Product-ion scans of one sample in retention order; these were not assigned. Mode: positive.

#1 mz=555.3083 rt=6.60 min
95.0889,73 98.9843,100 155.0496,75 168.0725,72 173.0821,72 174.1416,86 177.0277,103 212.1173,70 226.9489,70 233.0908,456 235.1474,73 287.1983,86 289.1526,1000 290.1530,271 291.1990,76 307.1624,285 327.1823,78 349.0955,92

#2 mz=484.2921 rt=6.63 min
99.0041,351 104.1055,612 123.0843,298 124.9961,223 184.0738,1000 204.0066,218 210.1703,287 235.1315,250 278.1719,239 310.8337,245 333.8721,234 350.9042,239 376.1671,229 376.2019,218 404.8311,234 421.2003,303 423.0609,234 482.2637,324

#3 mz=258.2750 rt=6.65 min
109.0957,253 111.0775,276 118.9204,443 156.0792,466 162.9490,230 165.0288,293 169.0210,259 171.1039,948 172.1138,1000 173.1158,230 177.0424,264 184.1129,419 189.0828,345 198.9166,236 212.1488,224 216.9738,247 217.1146,253 256.2047,626

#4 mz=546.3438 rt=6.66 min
104.1072,378 127.0463,200 150.1001,204 182.1261,196 184.0726,1000 185.0776,258 189.1604,196 231.0992,204 249.0413,209 289.1555,262 304.1295,249 339.2803,200 373.9973,200 421.2007,253 429.8102,213 431.2598,240 461.2297,258 485.2611,307

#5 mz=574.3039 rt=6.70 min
104.1066,201 123.1200,91 126.0055,115 146.9760,93 147.1151,91 155.0105,101 173.0178,161 184.0733,1000 185.0757,139 217.0856,88 297.2567,96 315.2708,168 316.2762,125 389.3043,450 402.2924,170 445.2690,412 482.3525,119 504.3439,172

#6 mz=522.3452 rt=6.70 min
98.9852,158 104.1107,403 105.1062,149 166.0971,155 184.0739,1000 185.0763,721 260.0731,149 314.2778,350 325.1837,142 339.2931,235 341.1312,164 351.2931,149 365.0870,183 436.2224,149 452.2269,149 460.2491,294 470.2292,161 519.8704,170

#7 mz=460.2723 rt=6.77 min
104.1066,540 120.9674,506 140.1483,540 176.9915,977 195.0023,1000 223.0341,483 231.1380,506 286.2035,609 342.2554,954 343.1030,529 354.0145,712 355.1108,552 384.7268,655 417.2373,575 418.2560,621 419.2478,540 457.2704,494 458.2711,529

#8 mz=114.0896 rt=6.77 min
77.8901,280 100.9563,216 114.0907,1000

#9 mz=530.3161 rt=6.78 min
95.0846,193 133.1043,157 163.1138,204 235.0519,193 245.2640,175 279.1451,168 291.2109,172 291.2449,161 329.0486,186 333.1375,164 389.2996,1000 390.2998,464 390.3270,161 403.2543,197 417.7226,208 419.1824,197 421.2324,204 428.0408,175

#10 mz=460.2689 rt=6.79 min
145.9966,424 160.8593,449 176.9908,1000 203.1914,508 205.1024,424 222.9658,373 230.1466,398 239.2234,373 282.8988,390 286.1982,559 287.2136,373 303.0885,424 310.3002,381 367.1307,373 377.1905,390 401.2357,390 416.1118,390 417.2366,737

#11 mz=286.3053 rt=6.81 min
95.0790,436 99.0437,396 136.9312,673 153.0972,475 154.9373,426 159.0849,465 170.0057,396 184.0733,555 184.1110,446 186.9278,416 204.9859,416 211.1324,584 224.1427,743 234.9486,416 240.9292,396 252.9566,1000 269.9284,446 284.2364,446

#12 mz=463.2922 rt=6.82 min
57.9684,328 97.0650,383 135.1237,469 157.0903,328 168.0769,1000 176.1590,359 213.1676,344 234.8907,422 268.7558,383 287.2039,398 292.2985,453 301.0550,320 307.1533,336 321.1328,391 349.2027,391 383.1831,352 419.1808,359 437.9734,328

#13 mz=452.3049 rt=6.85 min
124.0138,406 125.0266,547 161.0594,434 171.0977,434 201.0783,415 202.1239,453 253.7597,576 259.1175,443 280.2999,1000 281.3036,679 284.1432,434 298.3165,934 309.2007,528 347.2646,462 393.1757,415 435.7985,481 449.2853,585 450.2977,594

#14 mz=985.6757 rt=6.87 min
104.1078,387 268.1857,311 335.1254,340 354.1941,292 387.1136,311 387.2468,406 465.2876,302 469.2890,330 482.3876,330 504.3420,1000 505.3380,500 508.2280,368 511.2253,453 537.2817,415 716.2947,340 786.8558,425 936.8661,321 964.4258,321

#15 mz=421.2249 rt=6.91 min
90.9771,283 189.0898,239 208.1045,249 221.0534,327 222.0524,224 247.0702,219 256.2581,205 287.9947,210 303.2390,298 309.2104,371 310.2106,263 314.0646,259 321.1435,390 346.2457,273 359.2064,224 363.8904,298 401.1687,317 419.2747,1000

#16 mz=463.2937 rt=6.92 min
168.0787,894 169.0474,500 264.9104,352 284.8620,352 292.3024,1000 311.3158,361 337.1619,467 337.8164,352 341.9077,352 347.1240,549 348.8951,410 349.1777,369 377.2194,361 387.1491,352 401.1727,361 413.1649,467 418.2985,369 447.1950,361

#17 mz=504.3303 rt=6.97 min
104.1070,503 121.0723,363 130.1259,497 140.1463,331 146.9854,331 158.9620,287 173.1316,306 185.1768,376 235.1314,363 265.1041,287 291.2211,299 298.9935,293 338.1192,325 341.2998,338 389.1480,325 422.1409,293 445.2682,1000 446.2706,637

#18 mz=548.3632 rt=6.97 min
120.9673,249 164.9778,224 166.0686,180 184.0728,1000 208.0056,204 234.1501,192 252.1449,204 263.1245,208 270.3112,184 333.1565,212 341.3148,192 342.0577,233 365.3060,437 443.2450,278 461.2677,212 496.8584,216 530.2910,204 548.3625,229

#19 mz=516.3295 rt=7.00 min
104.1075,378 120.9692,323 123.0446,449 167.0652,323 188.0506,457 233.1216,331 234.0798,386 238.1782,354 249.8994,331 286.3140,386 315.1862,331 333.1307,323 365.1508,370 455.3112,338 457.2705,1000 459.2798,512 463.2749,331 514.7898,378

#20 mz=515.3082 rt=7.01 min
113.0624,418 123.0801,331 136.0416,331 144.0755,496 185.0442,400 187.0097,400 235.1381,374 273.1725,435 274.1142,339 297.1175,348 300.2478,383 312.2606,339 324.1829,426 416.1795,339 433.0601,374 439.8419,444 457.2702,574 459.2844,1000

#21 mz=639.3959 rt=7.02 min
207.1318,754 279.1958,649 279.2495,737 288.9203,859 335.1469,754 342.2714,649 343.2074,667 366.1599,824 371.1624,1000 375.2420,649 406.2187,649 408.3154,912 435.0879,807 507.1779,649 519.3981,702 520.9006,719 554.2335,842 556.1892,684

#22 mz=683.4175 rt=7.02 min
101.0626,884 171.0299,834 225.1472,650 239.1256,783 301.1486,733 349.1733,617 361.3011,834 375.2574,683 379.2529,967 390.7401,633 421.2583,767 491.2843,717 501.1225,700 515.3372,683 516.0060,1000 551.2387,650 583.3197,850 663.9225,650

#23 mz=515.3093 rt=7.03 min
104.1187,424 117.0914,352 136.1231,464 155.0146,360 155.0766,384 195.1033,360 224.9893,424 247.1639,344 317.1974,376 349.3189,432 355.2287,344 366.8844,408 431.3104,416 451.1664,360 457.2751,1000 458.2696,360 459.2873,888 508.3448,352

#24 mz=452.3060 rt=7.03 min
144.9538,189 157.8075,185 177.1674,181 235.1628,172 245.2246,172 280.3002,1000 281.3032,353 282.3063,172 288.1465,223 293.1106,210 298.3062,676 336.3216,193 408.3316,189 414.8696,265 433.3134,185 434.3018,269 449.2956,168 449.3945,227

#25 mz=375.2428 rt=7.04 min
95.0851,500 109.1001,622 111.0442,600 123.0405,411 136.9324,1000 137.1375,489 161.1328,422 183.0625,456 224.0052,478 225.1685,600 228.9775,622 237.0866,444 253.0881,456 259.8999,444 284.0930,578 297.8938,511 329.8955,589 375.2455,967

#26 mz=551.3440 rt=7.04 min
104.1108,406 120.1021,415 125.0979,1000 161.0974,415 161.9930,415 169.1020,406 184.0710,566 189.9885,462 195.1183,698 207.9981,425 277.1248,434 286.3115,481 294.1816,415 309.2506,604 321.2371,406 371.1537,509 474.4210,434 548.3102,415

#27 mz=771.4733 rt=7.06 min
117.0891,161 235.1290,156 330.2133,224 376.2143,176 379.2199,146 397.1002,205 430.8353,141 453.2375,151 463.2286,171 518.3416,171 584.8013,161 682.4460,200 715.4100,195 725.3837,181 725.7429,151 767.5210,215 769.7252,210 771.4836,1000

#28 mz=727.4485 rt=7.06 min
157.0831,251 210.0842,311 221.1276,317 284.2370,240 309.1418,305 321.2332,258 341.1273,275 351.1847,251 383.0824,240 390.3075,251 396.9217,270 423.1970,245 445.2643,240 508.1333,258 523.9396,281 586.1064,263 725.2498,270 727.4575,1000

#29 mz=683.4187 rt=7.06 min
125.1311,600 175.1120,631 250.1799,723 273.1989,1000 286.0048,569 288.9170,600 292.1433,584 292.2284,692 317.2076,785 318.2116,569 343.1853,569 393.2305,615 415.1327,631 420.2785,646 439.7937,692 482.3521,877 509.3454,738 657.3336,661

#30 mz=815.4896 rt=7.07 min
127.1452,737 185.1174,842 205.2456,649 249.1484,1000 342.1573,772 399.2687,807 405.2045,877 420.1847,719 421.1930,649 439.1494,702 471.2869,684 513.8879,754 596.7602,737 635.3329,702 655.7781,667 674.8913,702 690.7383,667 713.1652,684

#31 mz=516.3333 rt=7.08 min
104.1068,507 146.9830,252 205.0829,159 207.0258,152 235.1276,172 269.1313,159 329.6600,172 338.8223,155 352.6780,159 363.1837,159 403.2145,155 413.2455,179 437.9945,197 457.2643,1000 458.2725,328 459.2756,372 473.2653,224 496.2242,162

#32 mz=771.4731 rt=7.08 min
133.0909,625 226.1637,803 249.0697,607 297.2272,607 315.1900,1000 365.1436,643 376.2642,928 419.2873,714 427.2805,768 453.1779,643 473.2503,910 576.1167,696 581.2110,857 593.2932,1000 631.7755,803 645.1329,750 685.1832,643 736.3115,803

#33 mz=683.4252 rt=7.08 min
221.0772,124 291.2206,196 292.2214,105 300.1993,102 307.2337,110 331.2085,124 375.2572,145 400.2593,116 406.2987,105 410.8651,137 447.9813,151 487.3348,126 542.8915,124 545.2778,118 567.2130,134 577.0439,118 619.2858,108 683.4309,1000

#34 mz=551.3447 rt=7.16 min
159.0754,192 170.1127,181 184.0740,427 192.9549,181 193.1125,185 203.0733,223 209.1251,200 240.0966,196 270.3171,1000 271.3226,254 272.3328,185 277.0290,181 360.1830,196 462.2567,204 481.2585,285 482.2773,185 504.2666,269 521.3334,227

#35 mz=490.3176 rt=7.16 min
145.9967,210 176.9926,1000 195.0018,151 351.2339,146 365.1498,229 365.3024,259 367.3217,156 368.3264,148 419.1768,358 427.2610,448 429.2645,197 437.1808,270 445.2674,897 446.2733,364 447.2831,844 448.2877,229 449.2794,151 463.2410,164

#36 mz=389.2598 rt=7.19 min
118.9214,887 133.1048,925 154.9402,811 193.0983,868 213.0982,830 221.0833,811 225.0608,1000 226.0442,981 231.1358,792 261.1462,868 275.0972,849 287.2044,962 314.0218,962 346.2823,849 352.2225,887 355.8514,943 375.2152,849 387.2308,943

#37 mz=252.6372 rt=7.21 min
99.0815,248 115.8796,325 118.9230,280 122.9145,268 123.0845,338 136.9332,1000 141.1306,299 154.9388,580 163.1168,287 165.0238,280 171.1027,331 174.9460,420 176.9711,420 178.9438,268 189.0428,248 190.9716,268 196.1358,274 251.1247,293

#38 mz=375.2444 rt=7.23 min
109.1079,661 109.9474,593 121.0676,695 129.0619,831 132.0822,525 155.0685,763 156.1386,813 165.9862,864 169.0544,831 203.0950,1000 209.0464,695 247.1630,576 249.1052,763 257.1659,542 261.1486,746 289.1666,559 299.1065,661 321.2322,525

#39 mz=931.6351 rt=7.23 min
179.0659,58 294.3170,63 298.2446,60 301.1454,100 301.2169,75 302.1365,60 312.3336,60 373.1811,69 466.3268,1000 467.3287,248 468.3426,199 469.3298,82 545.2767,66 626.1991,60 653.3472,69 654.3615,71 655.3532,63 719.5931,66

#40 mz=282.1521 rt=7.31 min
97.1021,383 125.0617,356 131.0890,417 136.9292,1000 136.9551,383 142.9996,365 148.8928,391 170.9123,774 171.0398,400 174.9430,365 175.9553,504 180.9057,383 183.0267,383 198.1250,400 202.9333,513 211.1321,478 221.9624,374 249.0722,435

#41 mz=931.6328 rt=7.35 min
104.1074,89 105.0674,100 142.0283,115 155.0120,71 301.1444,69 302.2274,77 305.1652,84 312.3333,72 339.2111,67 426.2736,94 448.3138,76 466.3299,1000 467.3342,317 468.3361,166 510.3253,90 532.3746,90 534.3005,69 576.3466,67

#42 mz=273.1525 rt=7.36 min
99.0399,242 104.1069,246 105.1061,242 112.9926,213 118.9214,338 130.9983,208 133.0635,256 136.9317,1000 154.9450,570 162.9430,208 180.9384,213 198.9683,382 212.2071,256 214.9939,256 216.9390,242 234.9530,242 239.0918,242 256.1972,256

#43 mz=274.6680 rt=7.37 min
91.0625,292 112.9906,545 118.9273,370 132.0461,351 136.9337,1000 137.1048,286 154.9438,812 159.9122,318 162.9468,468 165.0215,279 170.0762,286 184.9551,299 192.9576,708 192.9851,370 207.9952,279 208.1244,292 210.9676,604 273.1655,624

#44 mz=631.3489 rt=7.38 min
104.1051,417 109.0980,375 110.1065,368 149.0951,389 163.1178,354 173.0581,333 175.0806,354 177.0905,625 197.0962,333 211.0867,340 211.1451,1000 213.1604,354 263.1638,424 276.1416,361 279.1397,542 294.0689,375 320.2141,354 333.1281,368

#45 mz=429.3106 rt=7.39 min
105.0777,1000 111.0819,655 180.9493,828 192.9547,793 205.9908,776 211.9697,793 219.1700,776 244.1754,793 271.1142,690 295.3298,776 298.9563,862 311.2963,845 319.2212,673 333.2130,759 358.9334,724 371.1706,690 382.2030,931 424.2587,707

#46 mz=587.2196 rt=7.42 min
207.1060,307 235.1348,258 246.9663,251 271.0907,258 283.2778,258 306.1796,251 307.2336,270 312.3026,313 320.2383,288 337.9289,245 349.1991,374 384.1813,245 388.9359,276 449.4695,301 463.2466,251 483.2132,454 512.2271,245 587.2264,1000

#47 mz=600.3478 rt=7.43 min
104.1075,425 104.1252,226 135.0497,280 151.1187,220 181.1230,290 255.9867,253 275.1266,231 312.2498,285 433.2876,301 447.2484,269 473.2988,1000 474.3112,419 475.2809,253 517.2905,274 525.2520,247 532.3739,903 597.3237,280 598.4006,237

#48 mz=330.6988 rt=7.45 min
111.0798,736 139.0131,541 191.1067,569 192.1013,611 198.0866,569 207.0090,638 208.1646,652 219.2053,555 256.8733,694 258.0409,666 265.0787,750 275.1776,722 281.8732,680 284.1878,666 287.3129,1000 288.0181,931 291.1579,611 292.6950,750

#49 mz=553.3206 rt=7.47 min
108.0592,284 109.0670,255 197.1338,269 200.1176,255 205.0866,279 211.1437,385 219.1340,255 235.1481,250 242.9985,255 249.2026,245 273.1242,250 276.1795,250 292.1443,308 297.0706,274 309.2046,1000 358.1917,260 495.2823,260 551.2985,269

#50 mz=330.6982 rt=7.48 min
101.0590,639 104.1101,983 159.0680,738 184.0769,705 193.9683,688 210.0243,738 223.0742,738 234.1633,738 267.2744,688 269.1520,639 272.2039,754 274.7647,803 275.1769,688 279.1569,606 283.1484,738 287.1041,672 288.1742,1000 292.6855,869

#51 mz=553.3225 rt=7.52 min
119.0854,1000 131.0885,451 171.1146,469 172.0883,469 181.1258,442 183.1161,620 209.1188,434 210.1534,460 210.1857,442 252.0818,460 263.1392,549 300.1822,451 302.1995,460 312.1762,460 362.1945,451 387.6537,451 401.2038,584 551.3575,566

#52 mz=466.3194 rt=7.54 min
95.0866,234 139.9976,212 168.0827,212 197.0814,248 205.1708,186 214.0865,319 219.0953,212 223.0847,186 231.0775,177 239.1126,217 294.3137,1000 312.3284,195 313.3297,186 337.6721,252 376.2672,190 391.1639,341 463.2957,208 463.3514,208

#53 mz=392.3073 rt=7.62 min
121.1049,338 136.0715,317 149.0921,289 184.1244,430 195.0914,268 197.0758,275 199.1461,296 207.0969,282 237.1041,296 261.1808,289 262.1793,1000 267.1622,282 271.1590,317 282.8989,268 295.1508,296 334.2029,296 375.2796,275 376.3329,268

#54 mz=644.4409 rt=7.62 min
104.1043,651 154.1010,697 182.9972,788 197.1569,681 263.2499,606 276.1902,606 289.1632,636 297.0756,697 317.1181,651 321.1716,742 341.1776,788 374.3087,1000 421.2077,667 444.2389,712 510.3012,636 544.6680,636 552.6823,818 641.4363,833

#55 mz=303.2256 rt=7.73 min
105.0686,1000 121.1034,667 131.0882,333 133.0963,348 135.1172,333 141.0360,341 148.1218,378 154.9425,333 158.0999,348 161.1271,326 163.1441,348 175.1450,407 185.0522,333 214.1073,407 215.1434,378 219.1436,370 248.0937,385 259.1491,378

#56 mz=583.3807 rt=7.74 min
148.0976,379 157.1054,621 169.1013,371 174.1125,431 193.0898,379 224.2044,422 226.9504,396 302.2113,569 325.1927,414 345.0348,474 362.9295,379 374.3016,552 461.2513,405 580.3999,526 580.8895,422 581.3486,474 581.6765,483 583.3864,1000

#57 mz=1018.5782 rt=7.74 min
67.0616,108 251.1755,105 276.1279,108 277.1508,93 302.2132,134 347.1936,120 369.1364,91 374.3170,96 388.2444,1000 388.3161,100 389.2502,189 390.2575,194 392.3069,96 393.2579,100 470.2501,93 653.3329,191 761.3156,96 931.2559,136

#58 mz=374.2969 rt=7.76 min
95.0635,648 151.1506,493 179.1462,521 197.0483,479 200.0379,451 240.8830,620 248.0874,591 250.8664,380 253.1509,605 276.1510,423 298.0753,620 303.1793,507 321.2079,394 335.1940,437 354.1409,789 359.1891,437 360.1630,479 374.2924,1000

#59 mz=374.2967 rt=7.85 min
98.9745,832 123.0827,406 155.0887,416 179.1392,693 183.1160,465 195.0779,406 205.1000,426 213.1618,436 215.1191,664 224.0107,535 234.1349,416 247.1271,475 270.0659,416 301.1967,396 306.8745,436 317.1435,406 322.1646,416 374.3022,1000

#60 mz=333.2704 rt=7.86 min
95.0267,192 105.0672,192 106.0181,162 126.9701,162 131.0072,244 136.0090,173 149.0559,162 149.1823,180 152.1067,165 190.0073,211 195.0362,165 224.1285,1000 231.1083,165 247.2135,188 256.0886,192 259.1106,169 327.2215,195 331.2140,312

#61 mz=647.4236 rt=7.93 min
282.2768,65 289.1939,66 293.1316,76 309.1656,71 327.2136,248 343.1256,68 343.1957,1000 344.1975,363 349.2359,68 361.2059,263 377.2489,103 492.8066,71 501.3711,66 522.5226,83 527.7953,74 610.3081,71 645.4556,68 647.4190,83

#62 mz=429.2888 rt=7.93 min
125.0953,455 158.9668,557 189.0864,432 193.0785,523 195.1027,602 223.0938,557 227.1523,500 229.1605,455 243.0872,443 272.1237,443 293.1370,511 307.1740,489 333.1634,500 343.1930,1000 351.2176,443 361.2023,477 411.2963,500 427.3077,432

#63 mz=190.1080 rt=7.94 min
97.0002,480 99.0061,374 102.0211,463 105.0007,659 108.9958,358 111.0459,374 119.0179,1000 123.0114,398 124.9906,366 133.1045,545 136.0762,423 143.0498,398 143.0930,447 148.1313,358 158.0271,480 165.0568,374 171.0296,545 184.0597,398

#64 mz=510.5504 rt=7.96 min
104.1054,500 123.1174,636 137.0973,488 139.0713,534 142.0493,682 145.1091,523 153.1685,625 161.1347,659 177.0872,523 177.1641,545 254.2852,1000 265.1685,523 268.1880,614 306.2815,591 338.3822,557 422.2547,511 508.2939,523 508.3356,739

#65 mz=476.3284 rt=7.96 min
87.9608,275 109.1038,253 135.1143,242 178.1273,242 201.0353,291 263.1208,242 282.1295,231 302.7112,264 309.1165,253 343.1906,1000 344.1974,253 349.2067,417 350.0620,275 361.2058,610 407.2655,258 411.2114,264 447.2399,236 474.3170,346

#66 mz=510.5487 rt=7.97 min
104.1189,634 111.9142,581 121.1032,538 124.9977,495 137.1002,516 161.0393,613 185.0743,473 201.1320,602 254.2831,861 282.3209,667 293.2504,538 316.1702,516 343.1917,893 372.2296,861 399.1896,516 401.2442,602 445.3405,549 492.5531,1000

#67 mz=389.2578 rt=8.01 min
139.1186,146 145.1046,134 149.0231,134 164.9983,143 175.0198,143 185.1309,155 204.1663,146 215.1426,155 233.0916,137 243.0721,134 277.2172,161 299.0591,131 329.1147,140 343.1930,1000 346.2265,134 361.1985,179 362.2093,137 363.2032,134

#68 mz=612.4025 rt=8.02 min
108.0833,304 186.1201,354 199.1460,316 213.1701,316 228.1400,342 243.8198,374 273.1783,475 286.3069,551 301.1581,304 317.2158,291 319.2126,538 326.2098,291 329.1498,316 335.2173,766 341.1776,342 495.2780,310 609.3576,323 612.4053,1000

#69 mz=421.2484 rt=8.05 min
71.0337,273 107.0533,312 121.1006,323 125.0574,486 137.1347,251 139.1136,301 140.1437,257 141.0169,262 153.0534,1000 171.0675,251 195.0582,240 213.1703,268 265.1362,240 309.1271,421 321.2029,301 357.1734,273 419.2676,339 421.2464,465

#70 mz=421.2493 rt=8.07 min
75.9369,395 125.0666,395 136.0695,377 153.0236,421 154.0595,368 181.0669,395 197.1407,517 223.1300,421 227.0568,386 261.1043,430 285.1135,430 307.1503,421 309.2118,421 349.2739,456 377.3270,421 401.3086,552 419.2349,430 419.2747,1000

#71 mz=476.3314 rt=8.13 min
123.0974,500 131.0912,520 173.1364,549 203.1828,598 263.1869,529 291.2415,500 299.1786,539 305.2464,549 311.1877,520 319.2090,549 343.1935,1000 344.1904,696 349.2083,529 361.2923,735 375.2870,608 473.3151,510 473.3444,569 476.3302,774

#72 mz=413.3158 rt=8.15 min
113.0005,409 153.0565,527 155.0360,463 265.1517,505 269.1009,419 271.1257,441 273.1844,398 275.0826,559 294.1526,398 306.8663,441 327.2058,430 343.1799,441 350.8847,505 361.2049,409 363.2998,398 370.2098,1000 376.2009,463 404.2532,516

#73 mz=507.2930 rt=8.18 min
134.0867,441 151.0745,451 163.0733,500 165.0925,441 197.0814,510 218.9978,431 236.9050,441 249.1035,441 286.3071,441 299.2030,451 335.1570,480 445.3640,539 449.2314,578 463.2601,490 471.3333,461 492.5493,627 493.5401,461 505.3329,1000

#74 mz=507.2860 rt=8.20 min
109.0976,305 151.1192,364 192.0896,305 197.0790,1000 239.0912,279 254.2829,636 282.3134,279 306.6927,286 335.1789,305 387.2247,396 388.2409,286 391.3158,299 429.2693,442 445.3011,292 493.5844,292 504.3200,597 505.3313,597 507.2817,448

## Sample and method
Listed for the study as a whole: Acropora, Porites
MS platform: maXis
Run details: setting: Flint island; transect sample: B; material: coral or algae tissue disc; method: maXis qTOF positive mode; extract: 70% methanol
Project: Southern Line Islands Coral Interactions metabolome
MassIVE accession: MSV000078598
